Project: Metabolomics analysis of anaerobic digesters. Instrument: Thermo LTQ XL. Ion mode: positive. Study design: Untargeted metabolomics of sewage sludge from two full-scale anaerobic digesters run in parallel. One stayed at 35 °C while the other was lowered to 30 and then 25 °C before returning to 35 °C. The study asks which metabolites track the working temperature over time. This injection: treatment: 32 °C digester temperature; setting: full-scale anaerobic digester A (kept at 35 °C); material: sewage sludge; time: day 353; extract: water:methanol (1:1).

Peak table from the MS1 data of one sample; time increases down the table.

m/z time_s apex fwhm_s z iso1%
56.049 776 8.9e3 7 - -
595.197 777 1.2e4 6 - -
165.109 779 1.0e5 7 - -
360.958 779 2.4e4 25 - -
601.189 779 1.2e4 7 - -
246.206 779 1.2e4 43 - -
309.098 780 9.8e4 22 - -
222.151 780 1.7e4 12 - -
217.104 780 1.1e4 35 - -
117.113 780 9.6e3 4 - -
451.648 780 8.0e3 12 - -
419.276 781 4.7e4 73 - -
286.107 781 3.0e4 20 - -
112.896 781 2.1e4 5 - -
382.028 781 1.9e4 67 - -
325.073 781 7.9e4 50 - -
104.107 781 4.0e4 21 - -
320.094 781 1.5e4 13 - -
60.057 781 8.9e3 16 - -
406.202 781 7.5e3 7 - -
130.158 782 8.1e4 62 - -
268.097 782 2.9e4 18 - -
452.150 782 7.8e3 7 - -
326.067 783 5.8e4 14 - -
402.047 783 1.1e4 25 - -
82.944 783 1.1e4 7 - -
165.109 784 1.0e5 6 1 8
82.026 784 2.5e4 10 - -
80.948 784 2.4e4 26 - -
146.093 784 1.7e4 14 - -
311.095 784 1.5e4 38 - -
464.305 784 1.4e4 53 - -
153.063 786 9.8e3 8 - -
261.088 786 8.0e3 11 - -
308.089 787 1.6e4 11 - -
289.112 787 1.3e4 23 - -
551.353 787 1.1e4 21 - -
286.125 787 1.0e4 7 - -
206.046 787 9.5e3 15 - -
243.287 788 1.2e4 21 - -
320.094 788 1.1e4 8 - -
114.892 788 9.5e3 32 - -
165.109 789 1.2e5 4 - -
164.106 789 3.7e4 6 - -
176.139 789 3.1e4 13 - -
288.117 789 1.9e4 9 - -
179.035 789 8.9e3 7 - -
268.103 789 2.0e4 18 - -
207.159 789 8.8e3 7 - -
459.136 790 1.3e4 5 - -
234.917 790 7.6e3 10 - -
325.072 791 5.9e4 6 - -
168.122 791 9.0e3 12 - -
194.590 791 7.8e3 36 - -
507.328 792 3.5e4 48 - -
122.964 792 2.5e4 6 - -
104.107 794 2.9e4 22 - -
370.295 794 1.1e4 21 - -
306.263 794 7.6e3 7 - -
326.068 795 3.3e4 23 - -
325.049 795 9.9e3 4 - -
325.073 796 5.7e4 13 - -
288.117 796 1.5e4 14 - -
117.113 796 1.2e4 22 - -
158.986 796 8.8e3 5 - -
155.154 796 7.6e3 17 - -
289.113 797 1.6e4 33 - -
391.284 797 1.3e4 30 - -
391.224 797 1.0e4 12 - -
268.098 798 2.9e4 7 - -
114.091 798 1.2e4 20 - -
261.130 798 1.1e4 16 - -
402.047 798 1.1e4 12 - -
212.086 799 2.2e4 20 - -
83.060 799 1.0e4 10 - -
105.995 799 8.1e3 27 - -
164.103 802 1.8e4 12 - -
310.098 802 8.0e3 8 - -
279.158 803 1.9e4 12 - -
164.122 803 7.6e3 4 - -
112.895 804 2.4e4 56 - -
273.167 804 9.0e3 10 - -
131.162 804 7.7e3 14 - -
192.141 805 1.1e5 105 - -
118.086 805 3.6e4 20 - -
178.125 805 5.4e4 74 - -
463.302 805 4.2e4 153 - -
286.107 805 3.3e4 18 - -
324.062 805 1.2e4 7 - -
305.157 805 1.0e4 12 - -
168.122 805 8.3e3 7 - -
123.091 806 3.4e5 42 - -
74.096 806 1.1e5 58 - -
151.096 806 1.2e4 17 - -
136.940 807 2.8e5 28 - -
81.987 807 5.4e4 17 - -
82.026 807 1.9e4 24 - -
402.046 807 1.2e4 8 - -
60.057 807 9.2e3 18 - -
164.106 808 5.7e4 13 - -
